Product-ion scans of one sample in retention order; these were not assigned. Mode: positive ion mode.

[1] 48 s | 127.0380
#mz  intensity
84.960  154
102.968  97
105.020  48
120.981  92
121.003  55
127.038  999

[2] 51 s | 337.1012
#mz  intensity
89.061  35
113.062  25
164.068  26
182.075  32
189.075  30
196.997  60
214.040  30
218.999  24
222.977  35
254.000  38
279.069  30
293.047  22
295.096  30
310.020  30
312.002  37
314.906  32
335.183  28
337.105  999

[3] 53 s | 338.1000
#mz  intensity
81.072  702
132.887  459
140.025  621
216.915  540
240.032  702
253.837  513
256.147  648
308.901  594
312.916  486
314.072  486
317.167  513
322.956  594
323.108  567
326.970  675
328.059  648
330.088  621
331.217  729
333.176  999

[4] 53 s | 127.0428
#mz  intensity
82.062  278
84.041  544
84.956  999
85.963  759
102.970  973
110.058  329
120.983  316
121.028  367

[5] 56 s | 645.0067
#mz  intensity
127.113  446
173.016  482
314.911  589
332.887  571
359.117  375
360.969  482
382.021  410
417.702  571
466.503  410
481.993  464
485.022  535
499.483  517
506.798  446
527.379  731
529.794  517
583.125  410
594.809  428
645.016  999

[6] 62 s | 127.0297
#mz  intensity
82.069  307
84.960  999
100.988  151
102.971  229
112.966  117

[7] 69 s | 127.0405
#mz  intensity
84.048  108
84.942  46
84.960  345
85.966  44
108.043  64
127.038  999

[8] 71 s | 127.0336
#mz  intensity
82.064  92
84.960  999
96.013  95
102.970  288
109.029  89
109.045  65
110.056  92
117.056  59
120.977  190

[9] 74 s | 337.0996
#mz  intensity
123.117  469
136.932  408
194.947  999
248.918  428
251.037  428
255.051  489
257.905  489
259.937  509
269.994  408
275.017  693
285.994  632
287.944  469
293.977  408
297.904  571
305.007  509
312.065  469
323.842  448
334.017  652

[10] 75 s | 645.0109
#mz  intensity
244.012  560
278.928  682
321.891  658
339.890  804
347.820  780
357.905  853
365.114  682
377.839  633
396.959  560
421.250  999
426.468  585
428.079  658
429.253  828
460.822  853
475.220  585
475.267  804
525.820  536
540.024  609

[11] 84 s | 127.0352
#mz  intensity
84.960  186
85.048  24
102.972  69
109.029  57
111.994  44
127.038  999

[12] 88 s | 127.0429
#mz  intensity
84.959  999
102.968  120
105.020  80
106.026  86
120.980  133

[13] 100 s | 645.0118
#mz  intensity
276.888  500
316.893  440
362.837  440
407.414  539
420.054  519
434.239  599
445.151  500
453.250  480
470.888  560
486.342  480
499.086  580
501.008  580
511.093  859
523.858  639
580.236  480
590.009  459
602.041  999
645.004  859

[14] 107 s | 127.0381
#mz  intensity
84.960  233
85.049  58
86.955  73
97.012  64
102.968  93
110.064  96
119.021  108
127.039  999

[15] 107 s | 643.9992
#mz  intensity
83.022  833
197.018  666
315.137  999
332.980  833
374.857  666
398.407  861
432.031  722
441.944  666
466.337  722
495.582  805
512.898  749
521.592  971
525.511  722
536.716  694
537.387  861
550.710  749
562.956  694
563.258  694

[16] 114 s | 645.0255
#mz  intensity
271.053  563
317.373  563
329.153  538
343.922  563
365.867  691
424.233  743
453.413  717
456.993  589
459.442  999
464.178  640
499.182  820
499.519  743
503.077  563
508.589  589
526.368  845
548.254  563
560.827  589
605.004  589

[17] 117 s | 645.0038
#mz  intensity
83.049  736
142.080  736
188.897  578
258.005  763
273.988  578
297.958  815
306.014  578
375.860  763
419.011  658
424.945  894
437.958  631
460.077  736
468.993  999
479.954  631
483.080  605
521.560  736
542.838  684
630.228  763

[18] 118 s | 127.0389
#mz  intensity
82.063  46
84.047  129
84.960  534
85.963  48
102.971  44
108.045  36
114.023  44
117.018  54
120.976  87
127.039  999

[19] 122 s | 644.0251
#mz  intensity
138.043  92
220.001  95
229.980  99
245.008  125
297.025  112
348.425  85
375.979  85
393.113  102
420.047  85
441.008  92
462.174  89
476.010  102
481.050  92
515.610  102
518.008  105
527.033  85
599.877  85
644.020  999

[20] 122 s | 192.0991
#mz  intensity
108.075  71
123.966  60
135.045  263
144.085  79
149.948  66
154.997  60
165.102  53
167.978  92
192.102  999

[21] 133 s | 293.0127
#mz  intensity
118.993  65
133.102  57
151.862  40
161.138  55
162.051  50
193.039  65
228.129  52
252.019  70
287.259  57
293.010  999

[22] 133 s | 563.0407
#mz  intensity
136.920  60
271.033  158
292.976  72
293.017  999
294.018  205
295.007  142
303.141  72
311.021  167
312.005  65
345.005  60
352.031  107
383.242  65
431.907  63
447.945  77
502.979  65
520.878  77
525.848  67
557.948  88

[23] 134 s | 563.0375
#mz  intensity
156.012  73
232.000  38
244.968  47
271.029  216
272.006  41
283.920  33
292.977  105
293.013  999
293.989  45
294.019  89
294.973  33
295.007  117
311.033  44
326.917  38
326.993  33
345.003  71
363.012  44
493.007  47

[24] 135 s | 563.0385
#mz  intensity
131.048  59
191.015  67
270.995  65
271.028  191
287.842  74
293.014  999
293.139  65
294.016  145
311.020  80
338.953  63
343.950  63
363.010  88
371.077  76
385.074  65
430.177  84
433.973  61
477.202  61
527.962  61

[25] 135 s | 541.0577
#mz  intensity
134.100  56
156.012  356
270.964  76
271.031  999
272.031  127
290.019  45
293.102  53
302.989  62
345.000  60
363.013  74
365.939  45
378.932  49
393.076  49
467.471  53
472.923  64
486.570  47
496.872  87
520.200  74

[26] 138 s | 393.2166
#mz  intensity
140.993  675
146.996  648
151.096  621
175.023  675
202.024  945
205.034  891
209.119  810
216.130  891
232.965  729
249.068  729
277.117  675
288.121  729
302.017  648
308.985  594
324.009  621
357.880  594
369.015  648
375.028  999

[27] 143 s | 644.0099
#mz  intensity
138.053  95
171.033  75
226.965  64
252.930  75
271.986  103
326.805  64
328.677  72
389.890  82
409.203  70
427.983  70
431.179  75
467.483  77
516.149  80
522.965  121
531.083  82
539.516  72
612.564  88
644.012  999

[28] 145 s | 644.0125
#mz  intensity
288.930  62
342.092  80
399.801  73
413.795  90
444.950  62
462.103  62
464.051  64
471.205  64
484.028  90
488.577  66
523.401  66
536.920  76
545.166  76
547.514  97
579.462  104
581.616  104
592.982  90
644.012  999

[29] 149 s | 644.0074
#mz  intensity
197.019  127
199.074  76
221.123  72
245.068  86
296.189  86
297.029  86
306.913  72
338.933  93
363.415  89
417.654  96
472.972  100
481.134  93
491.501  82
526.993  100
535.959  72
539.006  100
541.380  100
644.008  999

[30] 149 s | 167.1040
#mz  intensity
84.958  496
85.964  41
94.040  54
102.972  174
120.081  54
120.958  41
124.091  99
125.985  210
126.053  63
138.992  115
141.028  63
143.998  235
155.042  52
162.008  280
167.105  999

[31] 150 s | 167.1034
#mz  intensity
84.926  56
84.936  52
84.958  808
85.961  42
102.921  68
102.972  110
116.969  40
125.985  156
127.038  64
140.987  54
143.997  185
145.005  66
149.010  36
151.012  36
162.010  82
167.103  999

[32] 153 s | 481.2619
#mz  intensity
86.098  65
140.064  59
150.067  53
218.022  63
218.089  53
220.948  59
231.145  53
252.163  53
283.118  65
290.951  59
303.008  63
316.009  86
333.981  78
337.106  117
357.851  59
384.015  61
398.392  61
481.262  999

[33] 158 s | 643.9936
#mz  intensity
75.045  710
98.061  763
277.220  710
363.331  894
387.332  920
423.448  841
457.924  999
506.497  789
512.118  736
519.232  763
520.351  815
536.732  736
544.700  973
549.782  815
557.485  920
568.157  736
597.473  789
609.939  841

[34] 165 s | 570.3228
#mz  intensity
171.955  136
288.099  165
314.301  184
333.380  116
337.099  189
346.403  150
367.259  126
369.008  126
394.232  170
419.257  170
435.341  126
454.764  155
455.155  131
472.371  136
491.910  145
529.984  126
568.710  131
570.320  999

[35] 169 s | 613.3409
#mz  intensity
86.097  83
156.929  65
194.771  86
208.062  75
260.040  60
318.105  70
333.141  67
373.200  70
396.885  70
428.972  73
432.845  73
467.042  70
532.414  73
540.231  86
583.710  70
587.803  62
593.116  67
613.346  999

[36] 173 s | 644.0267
#mz  intensity
123.078  692
179.012  692
222.004  666
273.088  871
311.980  768
370.974  666
378.395  999
427.882  692
462.921  743
465.314  743
486.013  640
486.526  743
559.105  897
566.921  717
578.913  717
579.097  768
583.163  743
600.029  999

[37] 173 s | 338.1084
#mz  intensity
112.991  263
129.011  242
174.043  305
174.978  294
188.104  284
194.907  442
205.031  273
223.110  431
233.165  242
235.067  336
236.947  294
238.082  242
241.121  263
278.969  273
296.914  273
319.219  358
321.150  347
338.107  999

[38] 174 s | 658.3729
#mz  intensity
158.969  583
222.979  583
248.028  728
321.045  666
407.044  728
424.098  770
427.490  562
442.907  770
473.304  666
512.289  562
513.430  812
529.251  999
534.953  770
542.043  728
552.547  687
592.601  708
596.728  770
634.456  562

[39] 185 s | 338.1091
#mz  intensity
81.068  148
109.067  117
117.049  112
133.099  184
146.008  148
180.059  127
192.866  107
202.016  148
254.940  117
260.042  102
273.072  112
276.974  102
312.857  133
313.201  148
316.308  122
319.273  117
331.213  117
338.108  999

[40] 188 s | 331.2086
#mz  intensity
129.098  65
144.041  76
149.056  155
162.057  60
192.096  63
259.059  107
266.268  90
277.254  79
293.137  63
301.120  86
309.034  76
310.894  79
316.077  67
317.139  95
327.905  74
328.119  74
329.196  202
331.209  999

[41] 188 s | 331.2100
#mz  intensity
149.060  222
193.121  67
207.957  34
219.018  32
233.055  32
245.072  48
255.096  38
260.950  41
268.890  51
281.065  38
289.044  35
295.018  34
301.959  41
307.907  56
310.897  35
320.146  42
329.189  89
331.207  999

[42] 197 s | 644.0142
#mz  intensity
128.093  106
214.986  74
292.101  71
379.317  109
406.128  74
413.919  127
416.067  74
416.938  91
428.796  82
432.827  80
477.012  97
484.965  71
524.628  91
582.588  94
601.957  80
624.242  85
641.319  80
644.007  999

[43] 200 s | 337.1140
#mz  intensity
123.044  563
144.088  640
159.010  819
185.010  999
188.059  589
213.118  589
222.946  794
242.106  563
246.094  742
255.923  819
268.144  640
276.018  614
292.921  538
296.906  666
296.955  563
319.115  614
326.154  819
335.229  870

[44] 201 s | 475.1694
#mz  intensity
149.012  83
183.096  100
199.114  70
210.079  95
226.098  80
271.130  100
271.155  78
280.956  73
299.139  999
300.149  188
338.071  80
382.412  93
384.975  73
405.945  80
408.914  88
433.834  73
473.084  98
475.175  621

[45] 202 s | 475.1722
#mz  intensity
89.061  43
125.094  38
226.105  47
238.103  45
239.120  108
240.126  54
242.112  40
262.854  51
272.157  42
284.115  86
299.137  999
300.144  210
301.105  41
354.832  40
377.176  43
434.191  50
473.191  41
475.173  647

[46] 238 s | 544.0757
#mz  intensity
80.054  307
89.059  999
124.084  145
133.062  114
133.086  565
155.100  179
168.109  162
177.112  744
189.104  110
190.130  138
199.124  231
204.775  121
210.114  155
271.124  114
281.132  114
292.930  138
293.131  121
349.189  217

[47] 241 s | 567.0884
#mz  intensity
80.055  116
87.041  154
89.057  543
102.066  340
124.084  129
133.085  999
146.098  154
177.112  687
199.122  250
210.114  116
221.137  222
222.148  148
235.023  116
271.164  106
307.961  106
373.280  135
527.202  392
547.339  119

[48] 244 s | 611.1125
#mz  intensity
80.056  169
89.059  503
91.071  73
102.067  523
109.104  73
133.084  999
164.100  144
168.105  106
177.110  466
193.783  77
199.124  199
210.118  106
215.182  71
221.128  138
232.127  73
236.125  94
439.186  75
609.324  81

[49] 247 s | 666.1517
#mz  intensity
87.043  174
89.060  999
102.067  152
124.080  355
133.085  731
149.088  124
155.103  139
166.091  239
168.111  149
177.116  611
188.107  166
195.124  181
199.128  147
204.779  139
210.114  142
221.139  522
254.145  164
287.180  134

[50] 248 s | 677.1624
#mz  intensity
80.053  119
87.046  231
89.059  999
124.079  185
133.086  920
146.094  231
155.098  213
166.090  185
168.107  491
175.093  174
177.115  741
178.113  191
190.118  169
199.126  348
221.139  601
243.153  183
263.154  141
265.164  154

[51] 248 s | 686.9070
#mz  intensity
87.042  200
89.060  999
102.067  213
107.067  122
124.079  247
133.086  662
134.089  138
144.077  140
146.091  359
155.100  281
166.089  223
168.106  241
177.113  528
199.125  159
210.116  116
221.138  372
233.132  127
309.182  122

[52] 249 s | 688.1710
#mz  intensity
80.056  115
87.042  175
89.060  638
102.066  131
124.083  198
133.086  779
134.088  108
146.095  162
155.099  107
168.107  205
177.113  999
178.118  134
190.123  160
199.126  278
221.140  437
232.129  149
243.155  164
265.164  182

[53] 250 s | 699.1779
#mz  intensity
87.046  450
89.059  641
102.069  402
117.089  287
124.080  263
131.071  145
133.086  999
146.094  266
166.094  142
168.106  281
177.112  713
186.082  174
199.123  455
221.142  463
243.155  242
265.168  163
287.196  142
593.642  139

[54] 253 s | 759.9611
#mz  intensity
87.046  111
89.060  999
115.073  100
124.080  168
133.085  767
144.077  175
146.092  186
168.108  111
177.112  367
190.120  165
199.127  145
210.116  105
221.140  327
232.130  122
243.150  122
297.126  372
299.140  100
741.287  142

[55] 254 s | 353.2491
#mz  intensity
95.085  155
143.085  214
145.101  267
157.102  138
169.102  257
183.118  158
184.123  136
225.164  187
227.141  138
235.154  260
245.154  420
253.159  262
271.169  426
285.186  133
297.178  231
317.230  217
335.235  556
353.252  999

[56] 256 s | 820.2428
#mz  intensity
87.042  246
89.059  821
102.067  132
124.080  200
133.084  999
146.092  159
155.098  154
168.106  236
177.111  722
199.121  203
212.135  239
219.118  117
221.111  136
221.139  335
243.148  244
263.138  132
265.161  209
353.213  175

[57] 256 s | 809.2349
#mz  intensity
80.055  325
87.042  354
89.058  987
124.081  407
131.069  360
133.085  999
146.092  241
161.114  244
177.114  491
199.125  491
212.137  224
221.134  534
243.154  488
254.142  328
265.162  337
283.173  203
309.192  221
407.273  322

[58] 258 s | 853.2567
#mz  intensity
80.056  132
89.059  999
102.066  144
117.088  116
124.079  338
131.069  239
133.085  934
146.095  239
155.100  102
164.098  118
166.090  111
168.106  192
175.093  206
177.112  761
199.124  463
221.134  424
243.150  380
265.163  190

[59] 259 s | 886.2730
#mz  intensity
87.042  163
89.058  709
117.088  185
124.079  322
133.084  999
146.091  93
155.096  230
161.113  141
168.105  115
177.109  669
178.110  96
199.121  242
221.134  446
243.149  256
265.162  308
287.170  157
485.285  101
884.748  130

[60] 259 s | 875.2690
#mz  intensity
87.042  247
89.058  770
102.069  164
124.077  371
133.084  999
134.088  160
146.092  130
155.100  166
159.099  126
177.110  871
190.119  251
199.123  239
212.129  278
221.135  294
243.147  241
251.079  128
265.158  229
441.261  207

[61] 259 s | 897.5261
#mz  intensity
87.042  153
89.058  621
117.091  129
124.078  114
133.083  795
134.087  133
146.091  153
177.109  999
179.117  123
199.118  130
221.138  342
265.163  180
287.174  104
299.135  104
309.182  190
894.512  120
895.794  139
895.999  143

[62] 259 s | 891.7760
#mz  intensity
89.058  630
102.066  177
117.086  130
124.079  276
133.085  999
137.059  112
146.093  182
177.110  735
199.122  134
221.134  319
243.142  134
254.133  124
265.162  216
299.135  270
309.186  117
475.167  179
574.346  115
761.289  118

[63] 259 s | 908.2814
#mz  intensity
87.042  274
89.056  798
117.086  226
124.078  298
133.083  999
146.093  271
155.095  262
175.090  258
177.108  793
221.138  303
243.148  255
265.160  500
280.171  187
287.174  197
309.185  195
353.214  258
705.413  201
906.752  262

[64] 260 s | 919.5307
#mz  intensity
80.052  221
89.057  999
102.065  107
117.088  184
124.075  275
131.068  179
133.081  872
144.074  116
146.091  206
177.107  921
199.120  135
221.130  258
243.145  206
263.144  146
265.156  182
298.166  162
299.129  114
917.323  122

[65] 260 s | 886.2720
#mz  intensity
87.042  608
89.055  724
133.082  999
134.087  127
144.077  175
155.095  216
164.109  141
177.109  433
201.112  258
229.135  141
265.161  158
327.199  189
359.224  161
555.918  127
560.318  185
576.934  130
705.411  189
759.321  130

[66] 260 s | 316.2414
#mz  intensity
85.026  641
97.100  95
149.057  368
150.059  181
155.145  135
159.089  92
195.952  76
214.145  62
221.038  66
226.917  112
255.192  89
257.166  76
273.111  69
279.920  82
285.936  66
287.100  76
299.058  89
316.239  999

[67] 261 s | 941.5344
#mz  intensity
87.040  124
89.058  893
107.068  127
117.085  134
122.921  132
124.079  127
133.081  999
166.087  134
168.103  208
177.108  748
199.118  142
221.132  203
243.150  155
287.166  172
938.534  223
938.756  228
939.788  256
941.527  431

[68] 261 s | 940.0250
#mz  intensity
87.040  150
89.058  609
102.064  184
117.086  345
124.077  155
133.082  999
144.076  168
146.094  214
177.106  702
199.120  262
287.167  136
307.158  179
309.188  125
357.275  118
443.286  118
770.138  123
933.750  131
940.033  238

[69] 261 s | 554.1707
#mz  intensity
80.052  245
87.040  130
89.056  999
102.064  464
124.076  480
133.081  947
144.073  87
146.089  364
155.094  256
166.084  128
168.101  152
177.106  536
188.097  90
190.113  60
199.118  95
210.110  80
221.131  172
529.199  97

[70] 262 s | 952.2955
#mz  intensity
87.040  159
89.057  790
102.058  181
124.076  365
133.081  999
175.089  221
177.109  187
190.116  161
199.117  243
243.143  226
265.163  255
287.169  133
371.364  122
441.268  224
485.275  198
517.288  119
905.101  125
950.766  224

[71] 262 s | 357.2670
#mz  intensity
81.067  47
95.082  54
121.096  61
133.093  52
147.110  57
149.126  55
159.110  47
161.127  99
175.143  45
189.160  40
195.129  71
201.155  121
215.168  68
221.146  54
247.159  74
257.216  44
275.193  80
357.267  999

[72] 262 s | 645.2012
#mz  intensity
80.052  194
87.041  211
89.056  966
102.064  315
124.077  391
133.081  999
144.073  126
146.088  320
155.094  190
166.084  134
168.101  174
177.106  624
188.098  83
190.113  91
199.119  170
221.130  293
243.144  114
265.156  96

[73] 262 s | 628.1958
#mz  intensity
80.052  152
87.041  191
89.056  902
102.064  288
117.088  80
124.077  350
133.081  999
134.086  84
146.090  305
155.094  155
166.084  186
168.099  151
177.107  772
190.116  77
199.117  209
221.130  211
265.158  74
283.163  82

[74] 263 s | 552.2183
#mz  intensity
80.052  230
87.042  173
89.056  834
102.064  485
124.076  323
133.082  999
144.073  151
146.089  208
155.096  211
177.107  480
188.098  140
190.117  145
395.217  208
413.225  292
431.237  214
511.192  225
529.201  533
530.201  179

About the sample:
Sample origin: Homo sapiens
Instrument: impact
Run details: material: feces; clinical group: healthy; time: day 12; extract: ethanol-water (9:1); method: C18 reverse phase, ESI positive, Maxis Impact HD
Title: Malawi Legume Study
